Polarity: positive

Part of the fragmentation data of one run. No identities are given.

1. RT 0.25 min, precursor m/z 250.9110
#1 132.9068:100%
#2 149.9120:75%
#3 167.9290:14%
#4 151.0267:12%
#5 140.9576:8%
#6 95.0658:6%
#7 169.9295:6%
#8 152.9102:5%
#9 122.9509:5%
#10 150.9237:5%
#11 133.9014:5%
#12 118.9320:4%
#13 191.9546:4%
#14 140.9716:4%
#15 150.9122:4%

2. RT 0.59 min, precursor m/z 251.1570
#1 110.0749:100%
#2 93.0477:21%
#3 83.0630:18%
#4 84.0839:8%
#5 98.0649:7%
#6 195.1208:7%
#7 125.0723:6%
#8 111.0756:6%
#9 86.1008:5%
#10 94.0537:4%
#11 95.0629:4%
#12 145.0720:3%
#13 84.0474:3%
#14 154.0726:3%
#15 70.0676:3%
#16 99.0604:3%
#17 149.9104:3%
#18 134.0677:2%
#19 167.1252:2%

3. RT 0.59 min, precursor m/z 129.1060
#1 84.0836:100%
#2 56.0556:30%
#3 85.0910:19%
#4 84.1147:7%
#5 72.9433:7%
#6 102.0460:7%
#7 100.9571:6%
#8 90.0513:6%
#9 117.0641:6%

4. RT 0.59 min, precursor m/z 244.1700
#1 84.0845:100%
#2 70.0683:33%
#3 110.0755:28%
#4 93.0478:24%
#5 83.0639:23%
#6 129.1073:12%
#7 84.0488:11%
#8 86.1015:7%
#9 85.0318:6%
#10 130.0891:6%
#11 208.1128:6%
#12 67.0543:5%
#13 109.9281:5%
#14 157.0809:4%
#15 103.0584:4%
#16 188.1900:4%
#17 84.0631:4%
#18 134.1008:4%
#19 95.0639:4%
#20 100.1177:3%
#21 129.0592:3%
#22 138.1319:3%
#23 109.0648:3%
#24 131.1263:3%
#25 168.0481:3%
#26 178.1116:3%
#27 72.0509:3%
#28 85.0808:3%

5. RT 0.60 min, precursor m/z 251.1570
#1 195.1189:100%
#2 98.0629:74%
#3 110.0744:71%
#4 125.0748:70%
#5 167.1234:57%
#6 83.0642:22%
#7 70.0685:15%
#8 122.1031:13%
#9 93.0478:11%
#10 97.0818:8%
#11 154.0803:7%
#12 95.0643:6%
#13 81.0488:5%
#14 86.0981:4%
#15 194.1249:4%
#16 168.1230:4%
#17 108.0603:3%
#18 84.0832:3%
#19 111.0768:3%
#20 138.0742:3%
#21 84.0489:2%
#22 153.9341:2%
#23 140.1095:2%
#24 165.0664:2%
#25 80.0519:2%

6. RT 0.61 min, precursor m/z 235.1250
#1 110.0745:100%
#2 93.0485:12%
#3 162.1061:11%
#4 235.1252:8%
#5 154.0804:6%
#6 83.0664:4%
#7 149.0742:4%
#8 121.0790:3%
#9 191.1372:3%
#10 111.0756:2%
#11 137.0752:2%
#12 121.0458:2%

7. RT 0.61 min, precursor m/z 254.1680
#1 195.1182:100%
#2 125.0744:75%
#3 167.1217:64%
#4 98.0638:63%
#5 70.0689:21%
#6 122.1004:16%
#7 196.1214:11%
#8 110.0745:9%
#9 99.0696:7%
#10 93.0489:6%
#11 83.0618:5%
#12 168.1227:4%
#13 97.0800:4%
#14 194.1306:4%
#15 154.0809:3%
#16 80.0535:3%
#17 82.0673:3%
#18 126.0777:3%
#19 84.0839:2%
#20 123.1026:2%
#21 168.1107:2%
#22 150.0952:2%

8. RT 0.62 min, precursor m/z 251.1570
#1 195.1182:100%
#2 125.0747:73%
#3 98.0633:54%
#4 167.1229:50%
#5 110.0751:33%
#6 70.0690:20%
#7 83.0627:9%
#8 154.0778:8%
#9 93.0479:8%
#10 122.1006:8%
#11 194.1306:7%
#12 99.0698:4%
#13 95.0638:3%
#14 97.0796:3%
#15 150.0974:3%
#16 168.1283:3%
#17 196.1226:2%
#18 86.1012:2%

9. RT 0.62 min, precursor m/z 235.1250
#1 110.0753:100%
#2 93.0493:25%
#3 83.0639:21%
#4 81.0478:13%
#5 82.0560:13%
#6 70.0684:7%
#7 162.1059:5%
#8 111.0766:5%
#9 235.1247:4%
#10 121.0430:3%
#11 154.0770:3%
#12 84.0658:3%
#13 95.0624:2%
#14 84.0813:2%

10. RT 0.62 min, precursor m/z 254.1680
#1 195.1173:100%
#2 125.0746:70%
#3 98.0634:56%
#4 167.1222:56%
#5 70.0681:18%
#6 122.1002:18%
#7 110.0753:13%
#8 196.1218:12%
#9 97.0795:7%
#10 168.1246:7%
#11 99.0670:6%
#12 126.0696:5%
#13 154.0768:5%
#14 84.0846:4%
#15 93.0470:4%
#16 83.0641:3%
#17 126.0854:3%
#18 84.0494:3%
#19 80.0515:3%
#20 194.1353:2%
#21 81.0462:2%
#22 193.0994:2%

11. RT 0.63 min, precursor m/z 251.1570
#1 195.1182:100%
#2 98.0630:61%
#3 125.0747:60%
#4 167.1221:58%
#5 110.0750:35%
#6 70.0681:18%
#7 93.0480:12%
#8 122.1016:11%
#9 83.0647:9%
#10 97.0792:7%
#11 154.0791:6%
#12 111.0771:3%
#13 196.1237:3%
#14 194.1330:3%
#15 99.0688:3%
#16 82.0579:3%
#17 95.0652:2%
#18 150.0966:2%
#19 81.0463:2%

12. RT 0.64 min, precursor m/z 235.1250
#1 110.0748:100%
#2 93.0476:21%
#3 83.0633:20%
#4 82.0551:9%
#5 70.0686:9%
#6 81.0482:7%
#7 162.1071:6%
#8 111.0785:4%
#9 121.0415:4%
#10 235.1223:3%

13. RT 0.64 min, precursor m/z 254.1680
#1 195.1185:100%
#2 125.0745:69%
#3 98.0636:66%
#4 167.1223:50%
#5 70.0683:16%
#6 110.0730:9%
#7 122.1001:9%
#8 196.1230:7%
#9 153.0665:6%
#10 99.0672:6%
#11 83.0650:5%
#12 84.0833:4%
#13 97.0813:4%
#14 126.0773:4%
#15 94.0726:3%
#16 166.1369:3%
#17 168.1254:3%
#18 154.0774:3%
#19 93.0486:3%
#20 123.1043:3%
#21 84.0473:2%
#22 81.0363:2%
#23 194.1382:2%
#24 80.0542:2%

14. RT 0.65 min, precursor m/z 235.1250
#1 110.0747:100%
#2 93.0481:20%
#3 83.0635:19%
#4 81.0479:12%
#5 82.0560:8%
#6 70.0688:6%
#7 162.1062:5%
#8 111.0766:4%
#9 121.0382:4%
#10 154.0771:3%
#11 121.0797:3%
#12 123.0584:3%
#13 84.0845:2%
#14 235.1232:2%
#15 95.0638:2%

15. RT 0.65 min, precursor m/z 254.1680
#1 195.1181:100%
#2 125.0748:69%
#3 98.0632:68%
#4 167.1225:59%
#5 70.0681:22%
#6 122.1000:15%
#7 110.0741:11%
#8 154.0756:9%
#9 196.1213:8%
#10 168.1253:6%
#11 97.0817:5%
#12 150.0953:5%
#13 99.0696:4%
#14 126.0750:4%
#15 84.0832:4%
#16 80.0536:3%
#17 83.0648:3%
#18 123.1025:3%
#19 93.0470:3%
#20 111.0759:3%
#21 82.0710:3%
#22 165.0710:2%
#23 84.0482:2%

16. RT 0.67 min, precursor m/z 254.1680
#1 195.1173:100%
#2 98.0636:66%
#3 125.0747:66%
#4 167.1222:51%
#5 70.0680:19%
#6 122.0987:12%
#7 110.0754:10%
#8 196.1215:9%
#9 154.0761:8%
#10 126.0777:7%
#11 97.0803:6%
#12 168.1262:4%
#13 83.0656:3%
#14 84.0852:3%
#15 80.0530:3%
#16 93.0515:3%
#17 99.0662:3%
#18 194.1352:2%
#19 120.0835:2%

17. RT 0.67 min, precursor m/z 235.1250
#1 110.0748:100%
#2 83.0640:26%
#3 93.0480:22%
#4 81.0491:14%
#5 82.0565:14%
#6 111.0773:7%
#7 162.1071:6%
#8 70.0701:5%
#9 121.0453:4%
#10 95.0636:3%
#11 94.0510:3%
#12 137.0774:2%

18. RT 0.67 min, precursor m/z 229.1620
#1 86.0999:100%
#2 70.0686:36%
#3 69.0742:24%
#4 84.0477:8%
#5 84.0837:7%
#6 132.1055:6%
#7 130.0627:6%
#8 117.0624:4%
#9 141.1126:4%
#10 129.1061:4%
#11 138.1369:4%
#12 82.0631:4%
#13 141.0669:4%
#14 57.0711:4%
#15 155.0852:4%
#16 79.0573:4%
#17 85.0412:4%
#18 98.0394:4%
#19 71.0759:3%
#20 72.0825:3%
#21 94.0693:3%
#22 112.0780:3%
#23 113.0461:3%
#24 91.0598:3%
#25 97.0776:3%
#26 105.0563:3%
#27 112.1200:3%
#28 113.0752:3%

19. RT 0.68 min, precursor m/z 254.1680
#1 195.1179:100%
#2 125.0744:77%
#3 98.0635:70%
#4 167.1221:70%
#5 70.0681:26%
#6 122.1006:16%
#7 154.0760:6%
#8 126.0774:6%
#9 196.1198:6%
#10 99.0679:5%
#11 110.0761:5%
#12 83.0652:5%
#13 97.0787:5%
#14 84.0837:4%
#15 194.1348:4%
#16 150.0964:4%
#17 168.1172:3%
#18 165.0701:2%
#19 80.0541:2%

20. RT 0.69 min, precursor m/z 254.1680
#1 195.1184:100%
#2 125.0745:78%
#3 98.0637:66%
#4 167.1217:55%
#5 70.0684:21%
#6 122.1011:16%
#7 110.0745:11%
#8 196.1209:10%
#9 99.0664:9%
#10 154.0770:7%
#11 97.0788:6%
#12 111.0739:6%
#13 84.0483:5%
#14 168.1277:5%
#15 126.0801:4%
#16 193.1037:4%
#17 83.0620:4%
#18 235.1632:3%
#19 80.0521:3%
#20 165.0716:3%
#21 112.0910:3%
#22 137.0728:3%
#23 123.1066:2%
#24 108.0860:2%
#25 84.0862:2%
#26 120.0851:2%
#27 106.0712:2%
#28 93.0741:2%

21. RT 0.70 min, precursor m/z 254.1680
#1 195.1187:100%
#2 125.0746:82%
#3 98.0637:71%
#4 167.1239:52%
#5 70.0683:34%
#6 122.0999:21%
#7 110.0750:17%
#8 154.0768:12%
#9 196.1190:11%
#10 97.0804:9%
#11 84.0469:8%
#12 84.0865:7%
#13 99.0711:6%
#14 83.0665:6%
#15 80.0542:5%
#16 93.0503:5%
#17 168.1266:5%
#18 193.0848:4%
#19 194.1281:4%
#20 81.0627:3%
#21 195.0927:3%
#22 124.1173:3%
#23 118.0683:2%
#24 78.0335:2%

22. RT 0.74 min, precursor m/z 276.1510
#1 112.0412:100%
#2 87.0333:87%
#3 230.1408:70%
#4 97.0324:58%
#5 84.0471:55%
#6 88.0430:45%
#7 120.0851:45%
#8 91.0585:41%
#9 86.0998:40%
#10 85.0307:39%
#11 98.1002:37%
#12 103.0574:36%
#13 138.0595:31%
#14 161.0758:29%
#15 84.0841:29%
#16 71.0091:29%
#17 231.1462:28%
#18 136.0805:27%
#19 107.0520:27%
#20 128.1110:27%
#21 70.0741:25%
#22 213.1327:23%
#23 70.0670:23%
#24 80.0525:23%
#25 110.0724:20%
#26 169.0738:19%
#27 96.0470:18%
#28 106.0667:17%

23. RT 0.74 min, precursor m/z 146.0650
#1 91.0585:100%
#2 77.0417:30%
#3 117.0628:25%
#4 103.0564:13%
#5 90.0479:12%
#6 84.0851:10%
#7 120.0580:7%
#8 104.0588:7%
#9 78.0436:6%
#10 118.0725:6%
#11 103.1029:5%
#12 65.0415:5%
#13 89.0423:4%
#14 93.0758:4%
#15 64.9303:4%
#16 65.0083:4%
#17 146.0647:4%
#18 74.0183:4%
#19 92.0637:4%
#20 115.8644:3%
#21 116.0639:3%
#22 119.0714:3%
#23 79.0613:3%
#24 82.0332:3%
#25 143.0753:2%
#26 118.0593:2%
#27 119.0496:2%

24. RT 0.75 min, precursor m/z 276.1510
#1 112.0433:100%
#2 120.0841:90%
#3 97.0336:49%
#4 84.0483:49%
#5 230.1400:42%
#6 88.0430:38%
#7 87.0363:36%
#8 91.0573:30%
#9 84.0842:30%
#10 161.0747:27%
#11 128.1078:24%
#12 119.0566:24%
#13 143.0726:23%
#14 212.1364:23%
#15 92.0477:23%
#16 110.0654:22%
#17 84.0376:20%
#18 86.1009:19%
#19 138.0598:18%
#20 98.0996:17%
#21 140.1087:17%
#22 182.1209:16%
#23 154.0702:15%
#24 69.0399:14%
#25 137.0908:13%
#26 170.0827:13%
#27 96.0474:12%
#28 101.0281:12%

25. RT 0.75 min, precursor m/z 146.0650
#1 91.0570:100%
#2 77.0423:49%
#3 117.0587:34%
#4 118.0657:25%
#5 84.0841:22%
#6 92.0589:16%
#7 89.0398:12%
#8 84.0464:11%
#9 128.0447:11%
#10 78.0418:10%
#11 65.0410:9%
#12 62.9917:8%
#13 120.0498:8%
#14 78.0485:8%
#15 108.0516:7%
#16 104.0591:6%
#17 77.1095:4%
#18 119.0548:4%
#19 102.0392:4%
#20 143.0737:4%
#21 90.0471:4%
#22 115.0626:4%
#23 100.0116:3%
#24 64.9349:3%
#25 81.8699:3%
#26 116.0637:3%
#27 105.9597:3%
#28 75.0265:3%

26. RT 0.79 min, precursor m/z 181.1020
#1 125.0746:100%
#2 70.0689:57%
#3 91.0580:57%
#4 115.0580:54%
#5 181.0991:33%
#6 77.0429:15%
#7 95.0536:14%
#8 97.0792:11%
#9 119.0525:10%
#10 142.0698:10%
#11 126.0754:8%
#12 84.0503:8%
#13 98.0618:7%
#14 153.1010:7%
#15 113.0407:6%
#16 93.0631:5%
#17 140.0555:5%
#18 116.0496:4%
#19 109.0758:4%
#20 118.0717:4%
#21 85.0501:4%
#22 92.0620:4%
#23 80.0520:4%
#24 168.0709:3%
#25 89.0464:3%
#26 91.1038:3%
#27 126.0843:3%
#28 129.0768:3%

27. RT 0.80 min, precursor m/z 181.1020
#1 125.0751:100%
#2 115.0578:94%
#3 91.0572:91%
#4 70.0685:80%
#5 181.1033:37%
#6 126.0750:23%
#7 168.0719:19%
#8 95.0522:17%
#9 84.0473:16%
#10 107.0574:10%
#11 140.0517:10%
#12 165.0727:10%
#13 116.0600:9%
#14 108.0500:9%
#15 80.0485:8%
#16 77.0455:8%
#17 93.0486:8%
#18 97.0798:7%
#19 119.0537:7%
#20 142.0600:7%
#21 98.0656:7%
#22 127.0578:7%
#23 110.0784:6%
#24 136.0810:6%
#25 98.0554:6%
#26 123.0468:5%
#27 117.0612:5%
#28 154.1110:5%

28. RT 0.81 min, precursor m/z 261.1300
#1 107.0526:100%
#2 91.0572:32%
#3 136.0792:27%
#4 98.0623:14%
#5 119.0525:12%
#6 70.0687:11%
#7 154.0785:9%
#8 77.0425:7%
#9 108.0557:6%
#10 113.0740:6%
#11 96.0476:4%
#12 155.0818:4%
#13 153.0720:4%
#14 137.0773:3%
#15 92.0608:3%
#16 120.0826:3%
#17 84.0475:2%

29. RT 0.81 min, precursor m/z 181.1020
#1 91.0595:100%
#2 115.0571:67%
#3 125.0748:53%
#4 181.0984:27%
#5 77.0416:26%
#6 70.0698:22%
#7 107.0504:18%
#8 140.0565:11%
#9 95.0547:11%
#10 142.0631:11%
#11 98.0660:10%
#12 119.0507:9%
#13 116.0569:9%
#14 117.0641:7%
#15 109.0804:6%
#16 84.0505:6%
#17 128.0681:6%
#18 122.0604:5%
#19 80.0507:5%
#20 96.0537:5%
#21 114.0516:5%
#22 97.0790:4%
#23 154.0592:4%
#24 81.0463:4%
#25 129.0555:4%
#26 108.0437:4%
#27 108.0601:3%
#28 120.0735:3%

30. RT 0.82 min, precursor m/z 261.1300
#1 107.0526:100%
#2 136.0798:29%
#3 91.0578:29%
#4 98.0631:17%
#5 70.0684:12%
#6 154.0774:12%
#7 119.0520:12%
#8 113.0743:7%
#9 108.0557:7%
#10 77.0415:7%
#11 155.0867:4%
#12 137.0784:4%
#13 96.0467:3%
#14 120.0555:3%
#15 92.0604:2%
#16 153.0704:2%
#17 188.1107:2%
